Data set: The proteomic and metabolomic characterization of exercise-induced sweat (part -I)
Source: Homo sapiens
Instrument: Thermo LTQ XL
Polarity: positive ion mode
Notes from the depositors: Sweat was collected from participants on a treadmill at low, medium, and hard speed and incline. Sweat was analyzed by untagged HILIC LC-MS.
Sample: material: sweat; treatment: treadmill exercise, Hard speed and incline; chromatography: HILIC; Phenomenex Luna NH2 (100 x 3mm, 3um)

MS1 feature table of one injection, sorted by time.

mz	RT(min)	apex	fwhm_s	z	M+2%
124.087	1.16	1.2e5	2	-	-
212.148	1.16	1.0e5	2	-	-
74.060	1.18	1.1e5	2	-	-
139.119	1.18	8.6e4	1	-	-
83.060	1.21	9.5e4	3	-	-
186.867	1.22	1.2e5	1	-	-
181.038	1.26	9.9e4	1	-	-
79.990	1.31	1.2e5	4	-	-
140.053	1.31	8.7e4	1	-	-
86.096	1.34	1.3e5	2	-	-
90.055	1.36	1.2e5	7	-	-
186.868	1.41	1.3e5	2	-	-
116.070	1.41	1.2e5	4	-	-
74.060	1.43	8.0e4	1	-	-
74.060	1.52	8.8e4	2	-	-
116.071	1.52	1.0e5	3	-	-
74.060	1.57	8.3e4	2	-	-
116.070	1.58	9.2e4	3	-	-
90.055	1.66	1.1e5	2	-	-
124.087	1.66	1.1e5	3	-	-
116.070	1.70	8.8e4	1	-	-
186.878	1.75	1.2e5	1	-	-
86.097	1.75	8.5e4	1	-	-
87.091	1.75	1.2e5	10	-	-
124.087	1.75	1.2e5	4	-	-
90.055	1.83	1.0e5	3	-	-
74.060	1.83	9.8e4	1	-	-
186.885	1.89	1.3e5	2	-	-
116.070	1.97	1.1e5	2	-	-
74.060	2.01	1.2e5	4	-	-
116.070	2.02	1.2e5	2	-	-
72.081	2.03	8.8e4	2	-	-
124.087	2.06	7.8e4	1	-	-
90.091	2.07	1.0e5	4	-	-
72.081	2.10	1.1e5	5	-	-
87.092	2.12	1.2e5	4	-	-
90.091	2.13	1.2e5	3	-	-
217.105	2.13	1.1e5	2	-	-
116.070	2.13	1.1e5	3	-	-
277.105	2.15	1.0e5	2	-	-
86.096	2.15	8.4e4	2	-	-
74.060	2.16	1.2e5	12	-	-
186.887	2.17	1.2e5	4	-	-
195.123	2.19	1.3e5	6	-	-
104.107	2.19	1.1e5	3	-	-
83.060	2.20	7.2e4	2	-	-
87.091	2.22	1.1e5	2	-	-
86.096	2.23	9.3e4	3	-	-
90.055	2.26	1.1e5	2	-	-
124.087	2.28	1.2e5	4	-	-
217.105	2.34	1.3e5	1	-	-
87.091	2.38	1.1e5	1	-	-
124.086	2.41	1.1e5	2	-	-
87.092	2.42	1.1e5	1	-	-
231.171	2.43	1.1e5	2	-	-
141.065	2.47	1.2e5	2	-	-
116.090	2.47	1.3e5	1	-	-
70.065	2.48	9.9e4	2	-	-
124.087	2.52	1.0e5	2	-	-
87.091	2.52	1.1e5	5	-	-
104.107	2.53	1.1e5	3	-	-
70.065	2.56	1.2e5	5	-	-
61.039	2.57	1.2e5	6	-	-
195.122	2.61	9.7e4	2	-	-
61.039	2.62	1.2e5	3	-	-
124.087	2.63	1.1e5	3	-	-
124.087	2.67	1.2e5	1	-	-
61.039	2.69	1.1e5	1	-	-
74.060	2.70	1.2e5	4	-	-
83.060	2.70	9.3e4	2	-	-
87.092	2.72	1.1e5	2	-	-
124.087	2.73	1.1e5	1	-	-
73.076	2.74	9.4e4	2	-	-
217.104	2.75	1.1e5	2	-	-
74.060	2.77	1.0e5	2	-	-
140.068	2.79	1.1e5	2	-	-
61.039	2.80	1.0e5	3	-	-
90.055	2.84	1.2e5	1	-	-
61.039	2.85	1.1e5	2	-	-
90.055	2.93	9.6e4	1	-	-
61.039	2.93	8.1e4	1	-	-
61.039	2.97	9.7e4	1	-	-
90.055	2.97	9.1e4	3	-	-
74.060	2.99	1.1e5	5	-	-
61.039	3.02	1.1e5	1	-	-
90.055	3.08	9.9e4	3	-	-
74.060	3.14	1.1e5	3	-	-
72.081	3.15	7.3e4	1	-	-
217.105	3.18	9.4e4	1	-	-
115.086	3.21	9.5e4	3	-	-
87.092	3.21	1.2e5	3	-	-
73.076	3.21	8.4e4	2	-	-
195.123	3.25	9.1e4	3	-	-
115.087	3.26	9.6e4	2	-	-
61.039	3.30	1.0e5	2	-	-
124.087	3.30	8.8e4	1	-	-
115.086	3.31	1.0e5	2	-	-
195.123	3.32	8.7e4	1	-	-
409.150	3.33	1.2e5	1	-	-
92.110	3.34	1.1e5	1	-	-
61.039	3.34	1.1e5	2	-	-
186.875	3.36	1.3e5	1	-	-
195.122	3.38	9.1e4	3	-	-
409.151	3.38	1.2e5	2	-	-
87.092	3.42	1.0e5	1	-	-
166.086	3.43	1.2e5	2	-	-
74.060	3.43	1.0e5	2	-	-
87.091	3.46	8.2e4	1	-	-
124.087	3.46	1.0e5	6	-	-
217.095	3.46	1.1e5	2	-	-
186.881	3.48	1.1e5	2	-	-
90.055	3.51	8.4e4	1	-	-
84.911	3.54	9.6e4	1	-	-
74.060	3.56	8.3e4	1	-	-
261.133	3.57	1.1e5	1	-	-
90.055	3.57	1.1e5	2	-	-
277.103	3.63	1.1e5	1	-	-
123.096	3.63	1.2e5	4	-	-
176.114	3.65	1.2e5	2	-	-
86.096	3.66	9.9e4	4	-	-
86.096	3.72	1.2e5	2	-	-
139.050	3.82	9.9e4	1	-	-
86.096	3.83	1.1e5	5	-	-
112.895	3.93	1.2e5	4	-	-
79.996	4.05	1.3e5	1	-	-
90.055	4.05	1.2e5	2	-	-
112.895	4.07	1.2e5	7	-	-
86.096	4.09	1.1e5	3	-	-
90.055	4.12	8.4e4	2	-	-
112.896	4.13	1.2e5	4	-	-
186.857	4.14	1.1e5	1	-	-
208.883	4.15	1.0e5	1	-	-
80.986	4.19	1.1e5	1	-	-
86.096	4.19	1.2e5	4	-	-
139.050	4.20	1.1e5	1	-	-
86.096	4.24	1.0e5	1	-	-
186.860	4.26	1.2e5	2	-	-
105.042	4.27	8.9e4	2	-	-
72.081	4.29	1.2e5	3	-	-
124.087	4.34	1.0e5	4	-	-
72.081	4.34	1.0e5	4	-	-
277.105	4.35	1.1e5	2	-	-
139.050	4.36	1.1e5	2	-	-
105.042	4.39	1.3e5	2	-	-
124.086	4.40	1.2e5	2	-	-
139.050	4.42	9.8e4	2	-	-
86.096	4.44	1.2e5	4	-	-
74.060	4.48	9.8e4	2	-	-
139.050	4.49	1.0e5	1	-	-
64.005	4.51	1.3e5	2	-	-
116.070	4.63	1.1e5	1	-	-
81.987	4.67	1.2e5	2	-	-
431.916	4.72	1.1e5	2	-	-
106.039	4.79	1.1e5	4	-	-
199.991	4.87	1.3e5	2	-	-
228.955	4.89	9.8e4	3	-	-
136.982	4.95	1.1e5	3	-	-
64.011	5.01	1.2e5	2	-	-
242.926	5.04	1.2e5	1	-	-
87.092	5.04	1.1e5	2	-	-
124.087	5.06	8.9e4	1	-	-
74.060	5.08	1.0e5	2	-	-
74.060	5.11	1.1e5	1	-	-
186.849	5.13	1.3e5	2	-	-
73.076	5.18	8.3e4	1	-	-
74.060	5.19	1.2e5	4	-	-
86.096	5.22	1.2e5	2	-	-
125.076	5.23	1.2e5	3	-	-
169.039	5.25	1.1e5	3	-	-
106.046	5.30	1.3e5	3	-	-
72.081	5.30	1.2e5	1	-	-
106.045	5.34	9.9e4	1	-	-
86.096	5.36	1.1e5	2	-	-
164.030	5.39	1.1e5	2	-	-
125.076	5.48	1.1e5	2	-	-
72.081	5.50	1.3e5	1	-	-
72.081	5.55	9.9e4	2	-	-
90.091	5.57	1.0e5	4	-	-
124.087	5.59	1.1e5	3	-	-
81.988	5.62	1.2e5	3	-	-
90.976	5.69	1.2e5	2	-	-
75.100	5.70	9.7e4	3	-	-
110.056	5.77	1.3e5	2	-	-
72.080	5.77	1.2e5	1	-	-
124.086	5.79	8.8e4	1	-	-
90.091	5.79	9.2e4	1	-	-
139.119	5.79	1.3e5	2	-	-
186.863	5.81	1.2e5	2	-	-
124.087	5.85	8.7e4	1	-	-
72.081	5.86	1.1e5	3	-	-
90.976	5.87	9.6e4	2	-	-
75.100	5.88	1.1e5	5	-	-
139.119	5.90	1.3e5	8	-	-
195.122	5.90	1.2e5	6	-	-
79.043	5.93	1.2e5	2	-	-
72.081	5.93	1.2e5	4	-	-
106.048	5.95	1.1e5	2	-	-
86.096	6.05	1.2e5	5	-	-
115.086	6.07	1.2e5	3	-	-
65.019	6.08	1.1e5	3	-	-
139.119	6.11	1.3e5	1	-	-
75.100	6.14	1.2e5	2	-	-
86.096	6.18	1.1e5	3	-	-
72.080	6.29	1.2e5	2	-	-
76.039	6.31	9.8e4	5	-	-
75.100	6.36	1.1e5	2	-	-
86.096	6.36	1.1e5	3	-	-
75.100	6.48	1.2e5	3	-	-
75.100	6.56	1.2e5	5	-	-
86.096	6.57	1.2e5	3	-	-
164.084	6.58	1.2e5	2	-	-
86.096	6.68	1.2e5	1	-	-
124.087	6.74	1.3e5	4	-	-
139.119	6.75	1.2e5	2	-	-
86.096	6.77	1.2e5	2	-	-
83.060	6.79	1.3e5	1	-	-
86.096	6.82	1.1e5	1	-	-
73.076	6.89	1.1e5	1	-	-
90.091	7.03	1.1e5	2	-	-
90.091	7.12	1.1e5	2	-	-
139.118	7.15	1.2e5	1	-	-
86.096	7.20	1.3e5	6	-	-
86.096	7.31	1.2e5	1	-	-
124.087	7.40	1.3e5	4	-	-
70.065	7.49	1.1e5	1	-	-
139.118	7.66	1.1e5	1	-	-
86.096	7.72	1.2e5	3	-	-
73.076	7.73	9.4e4	2	-	-
86.096	7.81	1.3e5	2	-	-
90.091	8.17	1.3e5	2	-	-
86.096	8.33	1.3e5	1	-	-
90.091	8.36	1.3e5	4	-	-
139.118	8.90	1.0e5	1	-	-
90.091	9.39	1.1e5	1	-	-
75.100	9.44	1.1e5	2	-	-
90.091	9.45	1.2e5	3	-	-
90.091	9.54	1.1e5	2	-	-
86.096	9.68	1.3e5	3	-	-
102.127	9.99	1.2e5	1	-	-
72.081	10.20	1.3e5	1	-	-
73.076	10.63	1.3e5	1	-	-
166.086	11.33	1.3e5	1	-	-
102.127	12.37	1.3e5	1	-	-
86.096	12.46	1.2e5	1	-	-
86.096	12.57	1.2e5	1	-	-
139.119	12.58	1.1e5	1	-	-
122.084	12.76	1.3e5	1	-	-
124.087	12.79	9.9e4	1	-	-
79.990	12.80	1.3e5	2	-	-
70.065	12.91	1.2e5	2	-	-
105.042	12.96	1.1e5	2	-	-
124.087	12.99	1.1e5	2	-	-
79.989	13.06	1.3e5	2	-	-
70.065	13.18	1.2e5	2	-	-
70.065	13.23	1.3e5	3	-	-
105.042	13.31	1.1e5	1	-	-
87.092	13.34	1.3e5	3	-	-
83.060	13.38	1.2e5	2	-	-
83.060	13.48	1.2e5	1	-	-
86.096	13.61	1.1e5	3	-	-
195.122	13.66	1.3e5	1	-	-
86.096	13.67	1.2e5	3	-	-
90.091	13.70	1.1e5	1	-	-
105.042	13.70	1.1e5	3	-	-
186.858	13.76	1.2e5	1	-	-
70.065	13.77	1.2e5	4	-	-
86.096	13.77	1.1e5	2	-	-
87.092	13.82	1.3e5	2	-	-
86.096	13.85	9.2e4	3	-	-
83.060	13.86	8.9e4	1	-	-
87.091	13.95	9.4e4	1	-	-
83.060	14.04	1.2e5	2	-	-
195.122	14.08	1.1e5	2	-	-
86.096	14.09	1.2e5	2	-	-
73.076	14.09	8.8e4	1	-	-
86.096	14.12	1.1e5	1	-	-
75.100	14.25	1.1e5	4	-	-
86.096	14.28	1.1e5	5	-	-
70.065	14.31	1.2e5	3	-	-
217.105	14.32	1.2e5	3	-	-
75.100	14.32	1.1e5	5	-	-
73.076	14.39	1.0e5	3	-	-
186.858	14.40	1.3e5	1	-	-
70.065	14.40	1.1e5	1	-	-
73.075	14.46	9.5e4	1	-	-
195.122	14.50	1.0e5	1	-	-
70.065	14.50	9.9e4	1	-	-
195.123	14.54	1.3e5	1	-	-
70.065	14.55	9.7e4	1	-	-
195.123	14.57	9.3e4	1	-	-
86.096	14.64	1.1e5	4	-	-
217.105	14.67	1.2e5	2	-	-
83.060	14.78	8.9e4	1	-	-
75.100	14.83	1.2e5	3	-	-
70.065	14.84	1.1e5	5	-	-
186.867	14.99	1.2e5	1	-	-
75.100	15.02	9.6e4	3	-	-
74.060	15.10	1.2e5	1	-	-
83.060	15.11	1.1e5	2	-	-
195.122	15.11	1.0e5	4	-	-
186.887	15.16	1.3e5	2	-	-
75.100	15.18	8.8e4	1	-	-
186.899	15.31	1.2e5	2	-	-
86.096	15.45	1.2e5	8	-	-
83.060	15.51	9.7e4	1	-	-
86.096	15.62	1.2e5	3	-	-
70.065	15.62	9.9e4	2	-	-
83.060	15.63	9.5e4	4	-	-
74.060	15.68	1.1e5	1	-	-
74.060	15.76	1.1e5	1	-	-
74.060	15.80	1.1e5	3	-	-
70.065	15.83	1.1e5	2	-	-
74.060	15.94	9.5e4	2	-	-
86.096	15.97	1.1e5	6	-	-
186.865	16.03	1.3e5	2	-	-
70.065	16.03	8.7e4	2	-	-
195.122	16.06	9.8e4	1	-	-
74.060	16.10	1.2e5	11	-	-
86.096	16.20	1.2e5	3	-	-
70.065	16.22	1.0e5	1	-	-
86.096	16.24	1.2e5	2	-	-
139.118	16.27	9.4e4	2	-	-
74.060	16.28	1.1e5	3	-	-
83.060	16.29	1.1e5	4	-	-
70.065	16.35	9.7e4	2	-	-
74.060	16.35	1.2e5	4	-	-
83.060	16.40	1.1e5	1	-	-
86.096	16.40	9.0e4	4	-	-
73.076	16.43	1.1e5	2	-	-
74.060	16.53	1.0e5	1	-	-
86.096	16.53	9.1e4	1	-	-
70.065	16.54	9.9e4	2	-	-
86.096	16.55	9.0e4	1	-	-
86.096	16.64	1.2e5	8	-	-
124.087	16.67	1.3e5	4	-	-
73.076	16.67	1.0e5	2	-	-
83.060	16.68	1.0e5	2	-	-
186.864	16.71	1.2e5	1	-	-
74.060	16.85	1.2e5	4	-	-
86.096	16.89	9.4e4	1	-	-
74.060	16.92	1.2e5	9	-	-
86.096	17.00	1.3e5	3	-	-
186.862	17.03	1.2e5	2	-	-
74.060	17.06	1.0e5	1	-	-
124.086	17.08	1.1e5	3	-	-
86.096	17.16	9.6e4	1	-	-
86.096	17.24	9.1e4	1	-	-
70.065	17.26	8.5e4	2	-	-
74.060	17.28	1.3e5	4	-	-
186.859	17.40	1.2e5	2	-	-
74.060	17.43	1.2e5	7	-	-
87.092	17.51	1.3e5	3	-	-
74.060	17.54	1.1e5	3	-	-
73.076	17.56	9.5e4	1	-	-
124.087	17.60	1.2e5	3	-	-
86.096	17.63	1.2e5	4	-	-
86.096	17.65	1.0e5	1	-	-
124.086	17.66	9.6e4	1	-	-
116.070	17.69	1.3e5	3	-	-
83.060	17.72	1.2e5	2	-	-
86.096	17.74	1.1e5	2	-	-
90.055	17.75	1.1e5	1	-	-
116.070	17.76	1.2e5	9	-	-
124.087	17.79	1.1e5	6	-	-
87.092	17.84	9.6e4	3	-	-
195.123	17.85	7.9e4	1	-	-
83.060	17.87	8.2e4	1	-	-
86.096	17.94	1.1e5	2	-	-
87.091	17.94	9.1e4	2	-	-
86.096	17.97	9.9e4	1	-	-
74.060	17.98	1.2e5	10	-	-
86.096	18.05	1.3e5	3	-	-
186.882	18.10	1.3e5	2	-	-
86.096	18.13	1.1e5	2	-	-
73.076	18.13	1.3e5	2	-	-
87.092	18.13	9.5e4	4	-	-
124.087	18.16	1.1e5	3	-	-
86.096	18.21	1.2e5	3	-	-
74.060	18.21	1.2e5	9	-	-
87.092	18.25	1.0e5	2	-	-
116.070	18.27	1.0e5	4	-	-
124.087	18.29	1.0e5	2	-	-
86.096	18.30	1.3e5	1	-	-
74.060	18.34	1.1e5	3	-	-
124.087	18.34	1.1e5	1	-	-
124.086	18.37	1.1e5	2	-	-
86.096	18.38	8.3e4	2	-	-
73.076	18.39	1.1e5	2	-	-
86.096	18.41	1.0e5	4	-	-
124.087	18.42	9.0e4	1	-	-
87.091	18.45	1.1e5	3	-	-
74.060	18.47	1.0e5	8	-	-
87.092	18.53	8.9e4	1	-	-
87.092	18.57	1.1e5	3	-	-
86.096	18.59	1.1e5	2	-	-
124.086	18.63	1.1e5	2	-	-
86.096	18.70	1.1e5	1	-	-
87.091	18.71	1.1e5	4	-	-
124.086	18.75	1.3e5	3	-	-
195.123	18.76	1.0e5	2	-	-
